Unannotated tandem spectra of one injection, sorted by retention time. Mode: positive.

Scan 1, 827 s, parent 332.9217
weak (<20%):
178.871 186.872 190.869 214.898 229.912 236.880 246.874 250.849 251.846 253.922 268.863 273.079 273.884 279.919 284.874 288.334 292.896 307.940 311.360
strong (>20%):
200.866 204.884 263.900 281.913 290.914 291.898 308.901 309.905 310.904

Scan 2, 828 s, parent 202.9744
weak (<20%):
89.966 111.977 116.957 119.935 129.941 130.988 132.958 142.962 155.974 157.999 158.986 162.003 162.975 163.994 164.998 177.951 177.975 179.951 179.972 180.976 183.955 201.022 202.975
strong (>20%):
116.977 121.964 134.985 160.965 178.975

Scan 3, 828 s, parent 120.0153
weak (<20%):
77.998 85.943 87.003 90.905 90.944 96.009 97.953 100.944 102.939 107.889 108.044 112.979 113.962 114.959 114.973 117.011 118.007
strong (>20%):
108.014 111.967

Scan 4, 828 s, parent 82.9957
weak (<20%):
76.999 80.015 81.014
strong (>20%):
77.999 82.994

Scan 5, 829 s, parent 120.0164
weak (<20%):
80.991 87.006 88.008 92.897 97.011 97.950 98.948 99.958 108.039 109.014 111.947 111.970 112.979 114.974 117.012 118.011 120.017
strong (>20%):
99.007 108.014 113.963

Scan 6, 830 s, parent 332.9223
weak (<20%):
155.972 186.878 200.869 214.888 222.861 222.895 249.006 249.893 262.846 267.889 284.877 286.873 289.899 290.885 290.904 291.883 305.898 307.910 310.902 311.913
strong (>20%):
204.886 218.865 240.911 245.889 250.846 270.857 308.901 309.908

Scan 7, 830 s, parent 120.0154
weak (<20%):
77.982 90.938 95.944 97.007 99.010 100.008 100.917 108.913 115.940 116.920 117.020 117.956 120.016
strong (>20%):
96.008 97.952 108.014 111.967 112.977 113.962

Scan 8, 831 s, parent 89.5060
weak (<20%):
77.001 82.996 86.006
strong (>20%):
77.998 87.003

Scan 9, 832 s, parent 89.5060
weak (<20%):
77.000 82.996 86.006 88.004
strong (>20%):
77.998 87.003

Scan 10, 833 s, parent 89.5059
weak (<20%):
77.000 81.999 82.996 86.006 88.003
strong (>20%):
77.998 87.003

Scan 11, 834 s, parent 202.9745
weak (<20%):
115.960 119.954 121.965 127.975 128.937 129.939 131.968 150.968 155.960 158.011 159.970 161.011 161.968 162.963 163.959 168.976 177.957 177.982 180.977 188.954 202.973
strong (>20%):
116.975 132.967 134.986 158.981 160.962 178.975 179.978

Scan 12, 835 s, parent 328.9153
weak (<20%):
81.071 178.870 179.183 212.882 214.888 222.895 227.874 229.892 265.906 287.891 303.894 306.947
strong (>20%):
170.905 190.871 202.872 208.880 218.868 219.874 220.894 236.878 244.911 246.862 262.916 263.883 264.871 280.923 282.884 305.893

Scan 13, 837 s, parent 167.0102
weak (<20%):
85.943 98.960 102.948 102.965 111.933 115.967 117.959 120.967 123.983 124.010 126.033 140.961 141.970 142.007 142.975 144.981 146.036 151.098 151.975 152.972 155.975 161.970 162.011 165.103
strong (>20%):
84.960 125.985 126.969 143.997

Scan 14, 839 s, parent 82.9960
weak (<20%):
76.999 79.017 80.013
strong (>20%):
77.998 82.997

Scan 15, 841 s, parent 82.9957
weak (<20%):
74.999 77.001 81.068 82.996
strong (>20%):
77.999

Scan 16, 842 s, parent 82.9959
weak (<20%):
78.377 79.017 80.494
strong (>20%):
77.998

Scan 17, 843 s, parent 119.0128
weak (<20%):
76.931 79.019 89.935 90.948 96.009 96.938 97.002 98.913 104.962 108.912 110.982 112.979 113.938 113.959 114.979 119.012
strong (>20%):
98.012 99.009 108.013 111.967

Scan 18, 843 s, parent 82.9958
weak (<20%):
76.487 77.514 79.019 79.519 82.996
strong (>20%):
77.999

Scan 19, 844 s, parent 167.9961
weak (<20%):
108.959 117.065 128.951 131.975 138.960 138.982 140.939 141.902 142.131 144.980 145.965 147.971 148.036 150.964 151.101 165.984
strong (>20%):
84.959 125.963 125.986 126.970 143.993

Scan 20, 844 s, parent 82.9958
weak (<20%):
82.993
strong (>20%):
77.998

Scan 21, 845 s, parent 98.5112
weak (<20%):
77.000 79.923 82.985 86.005 88.002 88.086 90.004 90.945 90.989 95.012 96.103
strong (>20%):
77.998 87.003 96.009

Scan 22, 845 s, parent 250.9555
weak (<20%):
122.069 131.027 131.948 136.060 145.015 178.918 184.948 191.952 194.981 199.913 209.981 210.929 210.965 222.900 226.951 226.998 227.989 228.948 233.004 233.991 247.951 249.106
strong (>20%):
168.927 201.865 203.940 209.926 227.939 245.970

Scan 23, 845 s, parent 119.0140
weak (<20%):
102.868
strong (>20%):
76.930 86.943 94.941 96.006 99.994 107.015 107.996 108.013 109.014 112.975 113.963 114.019 117.009

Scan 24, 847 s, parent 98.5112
weak (<20%):
76.899 82.997 86.005 88.003 89.960 96.932 96.997
strong (>20%):
77.998 87.004 96.007

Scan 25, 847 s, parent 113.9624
weak (<20%):
80.996 89.007 89.964 89.999 90.947 90.998 99.002 99.946 100.942 108.957 110.026
strong (>20%):
113.962

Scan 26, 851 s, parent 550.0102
weak (<20%):
74.932 92.942 95.006 113.963 117.956 133.966 175.993 212.064 229.918 234.958 238.959 247.930 249.851 321.933 386.442 389.929 411.952 479.794 497.856 525.991 526.504 527.980 528.488 536.982 538.503
strong (>20%):
115.960 526.992 527.491

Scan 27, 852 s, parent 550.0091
weak (<20%):
95.009 113.964 133.968 175.988 222.901 245.935 249.895 320.920 341.929 429.896 433.937 470.982 497.470 518.013 519.508 525.993 528.487 528.989 537.003 537.510 538.005 538.487 538.541 539.495
strong (>20%):
115.959 526.993 527.491 527.992

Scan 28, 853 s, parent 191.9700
weak (<20%):
94.948 108.961 131.974 132.923 133.921 142.953 146.979 148.968 149.941 155.972 162.970 167.036 167.953 169.946 175.068 175.969 179.984 185.983
strong (>20%):
132.955 145.965 150.933 150.967 158.936 164.984 168.943 173.961 174.978 191.972

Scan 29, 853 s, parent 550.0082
weak (<20%):
95.011 131.978 133.971 166.941 175.989 203.963 229.922 232.923 236.954 238.954 257.949 267.975 321.937 342.914 453.950 489.043 517.983 518.981 525.976 526.887 527.491 537.000 537.994 538.498 540.504
strong (>20%):
115.959 526.993 527.998

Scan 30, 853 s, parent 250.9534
weak (<20%):
140.956 154.962 163.025 168.924 170.015 191.013 193.975 204.976 205.026 209.015 210.972 211.999 216.861 218.935 228.060 228.968 229.000
strong (>20%):
155.971 167.918 178.917 185.928 186.933 203.933 209.926 210.027 227.939 228.943 245.948

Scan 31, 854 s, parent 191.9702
weak (<20%):
115.960 125.961 130.998 135.047 139.968 146.020 148.972 149.926 150.938 160.988 164.982 167.945 168.003 170.933 187.843 188.928
strong (>20%):
131.948 132.959 142.952 149.985 150.968 158.934 168.946 169.992 173.961 174.965 174.985 191.972

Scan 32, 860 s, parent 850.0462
weak (<20%):
245.912 247.931 299.923 319.934 350.955 382.831 397.764 448.814 451.958 473.238 543.956 563.965 565.117 573.241 613.327 615.188 641.288 653.458 658.073 675.976 680.676 727.589 734.570 768.575 808.992 809.998
strong (>20%):
807.999 850.052

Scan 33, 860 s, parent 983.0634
weak (<20%):
256.775 322.932 324.298 453.943 565.976 587.201 637.727 677.972 706.651 717.647 722.207 743.151 744.413 790.217 797.675 809.626 811.295 844.996 848.624 848.740 889.784 922.147 923.002 923.035 925.249 944.014 945.060
strong (>20%):
922.010

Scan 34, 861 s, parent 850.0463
weak (<20%):
145.028 185.950 246.908 265.009 266.928 315.309 317.954 329.939 359.936 411.950 416.935 421.324 453.961 471.923 534.476 563.909 563.967 574.706 617.162 658.961 688.765 721.613 807.905 821.926
strong (>20%):
675.980 808.001 808.995 850.046

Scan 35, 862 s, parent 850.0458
weak (<20%):
125.989 171.998 175.988 236.958 245.927 247.000 247.931 254.966 455.254 460.686 521.735 543.965 557.411 562.002 618.776 620.151 655.968 663.577 675.978 677.002 720.568 789.978 801.497 810.002 830.765
strong (>20%):
807.999 809.011 850.044

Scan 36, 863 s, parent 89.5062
weak (<20%):
77.962 86.003 88.001
strong (>20%):
77.998 87.003

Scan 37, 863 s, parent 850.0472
weak (<20%):
167.937 175.986 177.996 228.909 232.919 245.936 248.919 298.920 299.922 320.912 359.941 452.802 452.932 453.939 523.950 524.274 566.795 605.234 675.985 686.237 719.664 729.469 755.549 774.688 807.919
strong (>20%):
808.003 809.001 850.054

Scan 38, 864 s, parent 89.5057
weak (<20%):
77.985 86.007 88.004
strong (>20%):
77.998 87.003

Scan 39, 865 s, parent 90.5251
weak (<20%):
78.997 79.017 82.981 82.992
strong (>20%):
77.998 87.004

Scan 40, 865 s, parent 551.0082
weak (<20%):
74.936 113.961 133.968 155.979 246.931 356.285 358.316 365.084 376.846 385.461 453.498 456.262 471.016 491.933 499.323 510.513 526.741 527.415 527.871 531.988 537.500 538.494 540.496 545.961
strong (>20%):
526.990 527.497 527.986 537.007

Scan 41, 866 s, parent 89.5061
weak (<20%):
77.999 82.995 86.009
strong (>20%):
87.003

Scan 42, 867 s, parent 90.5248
weak (<20%):
79.000 81.940 83.934 86.970 88.022
strong (>20%):
77.998 87.003

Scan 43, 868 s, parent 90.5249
weak (<20%):
79.016 82.998 88.002 88.023
strong (>20%):
77.998 87.003

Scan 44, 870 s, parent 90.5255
weak (<20%):
82.996 86.005
strong (>20%):
77.998 87.004

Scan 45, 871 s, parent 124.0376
weak (<20%):
78.032 80.049 99.945 109.029 113.962 116.940 119.015
strong (>20%):
124.039

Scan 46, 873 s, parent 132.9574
weak (<20%):
102.968 113.958 114.025 118.981
strong (>20%):
86.095 87.100 90.945 113.033 132.958

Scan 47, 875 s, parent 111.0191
weak (<20%):
79.017 89.001 92.013 96.012 97.007 100.009
strong (>20%):
77.996 87.003 99.012

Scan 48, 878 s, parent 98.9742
weak (<20%):
87.004 87.999 96.010 96.999
strong (>20%):
98.974

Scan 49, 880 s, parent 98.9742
weak (<20%):
86.976 87.007
strong (>20%):
98.975

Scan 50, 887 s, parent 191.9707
weak (<20%):
110.913 116.930 122.995 131.003 133.925 144.977 149.013 149.958 149.996 150.932 150.971 156.141 158.935 159.959 160.909 161.131 167.973 168.952 169.991 173.988 174.964
strong (>20%):
132.958 142.956 173.959 191.971

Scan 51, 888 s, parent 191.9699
weak (<20%):
99.987 110.099 131.000 133.930 133.960 135.035 143.078 146.016 147.022 149.958 151.973 154.961 156.956 164.021 165.006 166.949 167.951 168.944 174.962 175.070 177.924 181.998
strong (>20%):
121.869 132.958 142.956 150.973 173.960 191.971

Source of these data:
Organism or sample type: Mus musculus
Mass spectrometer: Bruker impact HD (Q-TOF)
Study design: Maternal and fetal metabolites of pregnant mice at embryonic day 16.5 were profiled by LC-MS.
Time: embryonic day 16.5
Study: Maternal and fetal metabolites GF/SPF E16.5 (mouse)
